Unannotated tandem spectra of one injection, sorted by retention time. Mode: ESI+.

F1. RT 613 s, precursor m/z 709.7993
158.964:458, 184.883:433, 198.954:270, 200.942:311, 226.950:842, 269.151:294, 300.968:278, 327.082:303, 337.114:335, 365.134:1807
366.140:948, 370.205:311, 404.929:401, 430.916:540, 572.970:319, 589.045:319, 632.066:278, 643.429:294, 680.730:262, 686.117:2781
686.459:3418, 686.515:384, 686.676:409, 686.802:5928, 687.137:10000, 687.470:5640, 687.808:3066, 688.136:916, 695.477:425, 697.878:262
705.831:262, 706.091:262, 706.154:605, 706.476:948, 707.128:294, 707.468:712

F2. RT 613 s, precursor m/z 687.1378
684.473:170, 684.806:175, 685.438:7319, 687.138:10000

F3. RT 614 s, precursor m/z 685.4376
683.452:57, 685.437:10000

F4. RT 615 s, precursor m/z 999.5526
337.105:10000, 338.109:1731, 339.111:256, 685.439:1804, 686.441:746, 687.449:228

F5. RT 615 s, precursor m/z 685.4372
685.438:10000

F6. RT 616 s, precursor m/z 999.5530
226.952:251, 337.105:10000, 338.109:1952, 339.110:362, 685.440:1702, 686.444:614, 687.440:238

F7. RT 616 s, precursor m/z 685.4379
226.953:70, 685.438:10000

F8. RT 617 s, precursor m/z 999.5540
226.955:341, 337.105:10000, 338.108:1940, 685.436:2146, 686.440:840, 999.560:232

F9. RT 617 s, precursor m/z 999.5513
226.951:548, 337.105:10000, 338.108:1660, 339.109:343, 685.439:1702, 686.438:647

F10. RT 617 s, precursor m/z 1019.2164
87.038:100, 158.968:119, 200.952:111, 226.951:392, 331.213:124, 355.249:175, 355.288:224, 371.238:98, 401.245:95, 404.923:116
430.926:142, 685.431:165, 703.875:111, 719.862:100, 737.492:185, 853.612:98, 882.937:106, 983.459:95, 988.658:134, 988.763:98
989.153:131, 990.200:100, 994.695:312, 995.181:294, 995.686:340, 996.174:113, 1012.769:98, 1015.180:185, 1015.722:191, 1016.221:204
1016.650:98, 1016.743:255, 1017.249:294, 1017.497:167, 1017.686:3091, 1019.215:10000

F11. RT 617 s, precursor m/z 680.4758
81.031:1832, 101.096:1287, 186.121:2280, 226.956:1910, 228.814:1832, 244.173:1169, 247.832:1111, 273.196:1267, 306.208:1053, 325.220:1793
337.102:5205, 365.136:10000, 366.139:3782, 380.248:1482, 383.144:2300, 438.288:2145, 439.201:1560, 447.294:1617, 467.317:1521, 495.266:2925
496.334:2358, 496.825:1111, 505.337:1287, 551.330:2671, 554.889:1423, 607.393:1774, 621.415:1248, 631.404:1482, 663.463:5361, 664.458:2028
669.495:1033, 677.124:2241, 677.411:6392, 677.456:2788, 678.410:3003, 680.474:6470

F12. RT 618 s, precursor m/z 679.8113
87.044:1235, 157.124:938, 175.135:1099, 186.127:2124, 226.952:2136, 243.937:1395, 247.829:1456, 267.167:1383, 287.199:852, 305.877:1864
325.220:1531, 337.105:4062, 338.103:1357, 342.721:1049, 345.237:963, 362.933:1407, 365.135:10000, 366.141:2900, 380.244:1160, 409.269:2581
438.794:1309, 466.300:1025, 467.311:1827, 467.820:1074, 495.265:1062, 496.328:901, 524.851:938, 551.332:1407, 552.326:1383, 554.382:1284
607.381:1086, 663.450:4888, 676.453:1260, 677.121:2025, 677.414:3889, 678.136:1013

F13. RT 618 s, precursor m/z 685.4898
186.125:3920, 226.949:10000, 247.831:5227, 248.161:4182, 306.207:5880, 387.230:5097, 447.296:9082, 496.332:4639, 525.852:4898, 561.357:4963
563.376:7187, 621.417:7646, 679.471:7776, 683.454:7447

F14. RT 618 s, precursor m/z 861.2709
158.963:709, 195.183:379, 201.073:777, 226.952:1466, 252.880:456, 323.904:320, 354.895:320, 362.925:505, 430.914:573, 487.839:446
514.498:359, 524.830:340, 554.869:320, 566.887:524, 577.020:330, 624.841:476, 685.427:466, 692.831:349, 798.729:446, 802.892:602
803.224:903, 803.569:524, 825.547:369, 830.054:427, 841.915:388, 842.513:359, 843.230:320, 853.998:320, 857.668:583, 858.014:340
858.571:621, 858.690:466, 859.615:786, 859.709:369, 861.266:10000

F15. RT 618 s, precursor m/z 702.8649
90.949:628, 90.979:1377, 158.964:4038, 159.134:454, 226.952:10000, 227.956:615, 228.957:789, 274.140:401, 296.915:401, 362.925:1725
365.130:922, 401.206:401, 407.342:521, 429.287:668, 430.845:508, 430.914:4146, 431.914:481, 495.269:521, 498.896:1844, 516.345:401
566.882:1550, 669.481:481, 677.107:428, 681.230:722, 686.784:468, 687.161:682, 687.360:401, 698.965:1096, 699.022:575, 699.460:695
699.504:1096, 699.991:468, 700.394:709, 700.463:1096, 701.116:548

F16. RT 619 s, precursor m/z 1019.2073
158.963:250, 200.954:230, 218.923:122, 226.949:626, 270.972:160, 331.209:102, 355.280:146, 365.143:154, 371.249:99, 387.242:111
404.917:134, 447.295:122, 469.168:99, 498.915:102, 678.463:102, 793.412:125, 842.592:105, 911.628:154, 912.633:99, 989.664:96
994.675:262, 995.171:128, 995.220:128, 996.177:122, 997.739:99, 1015.330:105, 1015.698:175, 1015.757:131, 1015.927:114, 1016.242:175
1016.671:216, 1016.724:183, 1017.062:146, 1017.477:256, 1017.684:2574, 1019.210:10000

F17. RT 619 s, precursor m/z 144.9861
103.958:222, 121.966:10000, 123.964:259, 131.961:1254, 144.982:2499

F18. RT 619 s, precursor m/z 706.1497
90.977:955, 158.966:2037, 200.952:433, 206.136:345, 226.952:8130, 294.934:709, 337.109:345, 338.119:374, 362.923:1644, 365.136:2096
366.134:689, 404.941:374, 430.913:5078, 431.911:1388, 498.907:856, 499.909:354, 566.893:935, 648.696:414, 666.200:463, 681.237:345
682.088:384, 686.076:571, 686.129:482, 686.457:778, 686.801:10000, 687.064:453, 687.135:8042, 687.472:4763, 687.541:453, 687.801:1851
688.134:414, 695.100:482, 702.476:345, 703.803:414, 704.474:1703, 706.152:4243

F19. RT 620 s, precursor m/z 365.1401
90.955:85, 90.977:2286, 132.987:68, 158.964:1730, 160.972:68, 163.005:138, 208.981:62, 226.891:73, 226.951:2198, 227.956:138
228.957:62, 243.105:82, 252.875:51, 255.132:68, 268.960:65, 298.968:56, 319.928:51, 329.689:127, 363.249:212, 365.137:10000

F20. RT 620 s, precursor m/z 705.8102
90.977:1832, 158.964:3110, 200.951:553, 226.953:10000, 227.956:696, 244.172:410, 362.927:2159, 365.139:3071, 366.144:798, 419.998:368
430.908:4729, 498.909:1893, 549.952:358, 566.885:737, 669.932:543, 670.375:430, 686.032:358, 686.128:1024, 686.468:747, 686.803:5967
687.060:532, 687.140:4924, 687.468:4861, 687.752:410, 687.841:624, 688.145:430, 690.461:440, 702.779:491, 705.814:3315

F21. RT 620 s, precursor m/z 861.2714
184.098:454, 200.953:504, 216.923:540, 226.951:2544, 294.947:418, 298.966:602, 311.182:479, 337.122:737, 349.976:430, 389.246:639
428.652:405, 430.921:737, 547.416:565, 603.415:442, 641.414:614, 679.948:393, 757.805:516, 793.471:405, 796.561:491, 803.230:860
803.551:627, 806.090:700, 830.884:454, 831.125:639, 841.590:577, 841.931:688, 842.261:565, 857.566:590, 857.684:565, 858.597:627
858.694:1229, 859.605:1241, 859.677:491, 861.262:10000

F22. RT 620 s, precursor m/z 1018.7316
218.921:1847, 226.951:10000, 331.196:1185, 337.102:1602, 362.929:1917, 430.917:2474, 505.344:1776, 563.385:1185, 679.440:1602, 686.130:1185
742.835:1185, 744.839:1324, 746.887:1394, 796.564:1185, 937.152:1394, 979.659:1220, 988.671:1812, 989.186:2056, 995.187:2369, 996.186:1359
1008.387:1185, 1010.054:1185, 1015.201:1254, 1015.677:1463, 1016.031:1429, 1016.103:1498, 1016.197:1638, 1016.313:1220, 1016.682:1254, 1016.732:1742

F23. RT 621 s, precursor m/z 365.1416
90.926:115, 90.952:55, 90.977:1736, 92.982:115, 105.029:81, 108.990:65, 130.972:84, 158.966:1683, 159.024:89, 159.965:110
160.969:63, 161.017:58, 163.002:223, 226.953:1982, 227.953:178, 229.004:63, 230.986:115, 231.105:58, 243.103:120, 294.917:58
296.860:68, 320.872:92, 326.000:55, 362.748:86, 363.170:55, 363.248:254, 363.336:86, 365.136:10000

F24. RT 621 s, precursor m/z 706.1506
87.045:1041, 90.977:1599, 158.965:3036, 226.952:8115, 227.958:731, 337.113:967, 362.932:3470, 365.133:2701, 366.144:520, 404.913:694
430.917:6305, 431.919:706, 432.916:595, 498.910:1412, 499.909:545, 566.875:582, 663.616:570, 664.224:657, 669.432:991, 686.115:1276
686.677:682, 686.807:7734, 686.970:632, 687.141:8438, 687.475:4113, 687.806:1920, 688.038:570, 688.154:558, 692.066:607, 703.011:533
703.811:1016, 704.168:582, 704.475:1562, 706.148:10000

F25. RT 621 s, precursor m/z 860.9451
101.071:351, 158.961:394, 215.144:351, 216.919:394, 221.068:426, 226.951:2331, 311.929:341, 353.020:415, 365.141:362, 467.818:681
488.879:469, 547.412:330, 612.918:596, 679.452:383, 778.494:341, 795.539:447, 801.903:330, 803.213:1012, 803.572:607, 807.548:511
833.737:351, 846.372:383, 857.545:362, 857.680:1075, 858.074:436, 858.584:490, 858.683:660, 859.114:351, 859.219:543, 859.279:383
860.936:10000

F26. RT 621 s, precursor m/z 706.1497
90.980:327, 99.078:403, 158.964:3429, 162.999:365, 226.953:7726, 257.170:289, 294.940:806, 334.884:304, 337.106:297, 362.929:753
365.135:2205, 366.146:456, 430.861:418, 430.917:2853, 498.908:601, 566.890:624, 647.983:396, 648.805:335, 686.803:4106, 687.142:6055
687.474:1932, 687.816:1514, 701.540:388, 703.749:350, 704.484:996, 706.146:10000

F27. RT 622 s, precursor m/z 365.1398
90.977:1906, 108.985:70, 128.959:64, 158.966:1320, 159.961:80, 162.997:187, 176.971:77, 182.889:58, 184.162:64, 184.883:70
198.975:67, 224.143:67, 226.952:1725, 227.955:184, 229.002:64, 230.991:159, 243.095:104, 244.925:132, 245.129:86, 252.874:86
253.015:55, 275.885:52, 295.982:55, 297.993:92, 298.963:55, 359.207:83, 362.312:52, 363.008:70, 363.248:343, 365.138:10000

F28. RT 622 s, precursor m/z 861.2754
87.051:357, 140.128:305, 158.966:298, 196.171:380, 197.115:395, 226.953:1624, 243.936:283, 245.087:283, 266.995:276, 302.217:290
352.893:402, 447.915:276, 554.377:335, 602.104:283, 682.774:276, 692.842:328, 800.555:298, 802.885:804, 803.229:826, 803.553:1087
837.619:387, 849.171:357, 849.992:283, 858.098:350, 858.344:313, 858.565:276, 858.694:380, 859.073:335, 859.273:298, 859.616:1042
859.717:521, 859.772:305, 861.268:10000

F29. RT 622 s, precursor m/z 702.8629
90.978:406, 158.964:3477, 177.053:417, 226.951:10000, 248.163:428, 294.955:385, 325.228:439, 362.896:588, 362.930:2396, 363.930:481
365.136:1305, 430.918:7476, 431.934:439, 432.916:684, 498.900:856, 566.888:1166, 585.135:439, 669.937:439, 687.141:417, 698.967:931
699.495:1379, 699.571:513, 699.975:887, 700.158:428, 700.474:674

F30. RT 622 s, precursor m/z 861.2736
99.082:336, 182.132:232, 216.923:523, 226.952:1653, 233.177:213, 265.955:232, 270.987:265, 329.161:219, 447.297:219, 488.872:239
495.327:297, 687.149:213, 796.545:278, 802.539:219, 802.881:478, 802.976:271, 803.219:787, 803.270:316, 803.568:439, 810.548:219
829.800:219, 840.219:213, 846.385:278, 853.590:213, 857.668:303, 858.089:213, 858.566:439, 858.687:239, 859.269:342, 859.561:400
859.613:310, 859.732:310, 861.268:10000

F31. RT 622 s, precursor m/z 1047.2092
158.965:730, 217.110:417, 226.952:5083, 294.940:417, 311.011:495, 362.927:978, 404.917:495, 430.913:1448, 442.012:495, 483.956:404
498.906:443, 507.035:469, 566.892:482, 634.869:652, 634.960:404, 636.896:443, 702.900:430, 703.874:404, 718.786:547, 737.075:391
770.857:991, 838.826:430, 846.782:391, 861.600:482, 907.814:404, 907.977:430, 1017.693:834, 1018.719:822, 1019.211:1903, 1020.745:404
1023.714:1499, 1024.707:769, 1043.658:378, 1044.228:822, 1045.046:391, 1047.207:10000

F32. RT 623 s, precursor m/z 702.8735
81.032:614, 87.045:811, 158.964:3037, 162.993:392, 179.078:356, 183.064:392, 226.950:10000, 245.991:347, 259.019:428, 265.959:365
362.925:801, 365.133:828, 430.914:2832, 467.800:330, 498.907:1273, 500.889:561, 566.625:347, 566.886:819, 596.432:374, 686.780:374
690.126:383, 699.473:1514, 699.562:516, 699.943:526, 699.980:712

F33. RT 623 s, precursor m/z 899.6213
157.129:556, 158.964:587, 206.141:619, 226.950:3717, 227.955:604, 277.261:651, 283.968:587, 294.938:1112, 352.902:651, 362.931:921
366.165:651, 430.909:587, 498.913:699, 559.523:1064, 560.438:540, 560.521:571, 566.867:556, 587.547:635, 624.796:778, 760.837:540
815.559:540, 822.248:556, 845.639:619, 849.189:587, 869.773:619, 878.606:778, 880.253:1032, 880.599:556, 881.270:699, 896.591:635
897.295:540, 897.650:730, 897.731:604, 897.988:730, 899.631:10000

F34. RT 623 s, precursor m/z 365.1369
90.977:1344, 91.980:67, 107.037:50, 115.075:70, 145.026:53, 158.941:153, 158.963:1302, 163.035:70, 174.120:89, 184.897:86
226.952:2115, 229.831:72, 230.986:56, 243.097:53, 244.107:59, 261.117:81, 296.091:72, 298.973:100, 299.083:92, 299.129:53
320.857:50, 363.164:70, 363.213:162, 363.242:112, 365.136:10000

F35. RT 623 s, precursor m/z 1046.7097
99.084:390, 101.096:390, 158.960:969, 184.070:334, 226.950:5543, 227.960:612, 261.167:434, 295.960:356, 301.204:457, 337.108:568
362.926:946, 430.913:1737, 498.894:345, 533.000:356, 634.882:445, 702.867:356, 703.854:356, 770.853:1203, 796.367:356, 838.837:902
844.052:345, 906.820:846, 960.114:379, 1017.743:379, 1018.189:367, 1018.742:946, 1019.232:445, 1023.732:779, 1024.199:869, 1024.689:1046
1024.795:367, 1042.703:345, 1044.249:468, 1044.682:445, 1044.738:813, 1046.701:10000

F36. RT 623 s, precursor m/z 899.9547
158.961:429, 190.172:319, 213.110:383, 216.920:739, 226.928:319, 226.951:2455, 240.194:438, 252.988:310, 268.954:402, 294.944:374
310.964:338, 337.107:310, 352.892:420, 362.927:347, 363.930:465, 430.917:739, 556.860:301, 559.519:1287, 560.522:566, 587.552:1213
588.554:730, 619.551:347, 634.874:456, 687.116:392, 803.238:465, 838.896:429, 841.024:301, 879.572:447, 880.264:410, 885.031:475
895.616:502, 897.636:365, 897.765:383, 897.975:940, 899.961:10000

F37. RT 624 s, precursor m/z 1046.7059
158.965:438, 175.133:280, 226.951:4374, 227.953:333, 336.932:316, 362.927:1385, 401.007:298, 430.915:1402, 498.902:1104, 608.878:438
707.791:307, 770.845:1201, 773.875:298, 803.212:280, 823.537:280, 838.836:272, 853.589:280, 906.832:421, 908.826:403, 982.237:333
1001.198:289, 1009.182:316, 1018.711:289, 1019.236:289, 1019.730:316, 1023.701:631, 1024.136:333, 1024.209:947, 1024.705:491, 1025.213:500
1042.157:333, 1042.649:377, 1042.834:771, 1043.690:280, 1044.720:438, 1046.708:10000

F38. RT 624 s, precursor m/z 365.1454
90.977:8555, 92.981:383, 105.034:383, 149.024:487, 158.964:7256, 159.971:369, 162.997:295, 163.895:531, 171.116:266, 225.977:266
226.832:295, 226.951:10000, 227.954:1032, 228.953:752, 233.972:325, 239.098:280, 243.098:266, 252.877:369, 275.106:295, 296.995:280
311.366:693, 335.189:383, 363.174:413, 363.234:575

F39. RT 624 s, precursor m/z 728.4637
158.957:400, 217.083:316, 226.952:1271, 362.922:264, 371.819:226, 388.853:548, 389.856:232, 413.981:258, 422.877:297, 621.426:258
649.644:367, 685.157:219, 685.365:232, 685.436:10000, 685.998:264, 686.440:4861, 686.798:580, 687.141:271, 687.438:864, 688.433:348
705.468:1837, 705.557:219, 705.612:342, 705.801:1309, 706.150:2998, 706.478:1548, 706.817:1696, 707.001:219, 707.150:574, 724.811:632
725.143:696, 725.499:825, 725.565:322, 725.832:561, 726.154:612, 726.493:716

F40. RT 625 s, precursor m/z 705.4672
87.044:372, 90.978:403, 117.093:409, 158.964:1330, 226.953:4078, 336.931:279, 362.928:1408, 365.137:781, 430.910:2323, 434.958:279
498.903:740, 566.891:378, 669.449:253, 686.810:1107, 687.136:936, 687.466:388, 687.813:311, 690.133:248, 699.156:476, 702.310:326
703.438:285, 703.811:714, 705.468:10000

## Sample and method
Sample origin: Homo sapiens
Instrument: maXis
Material: feces
Title: Danone fermentation study
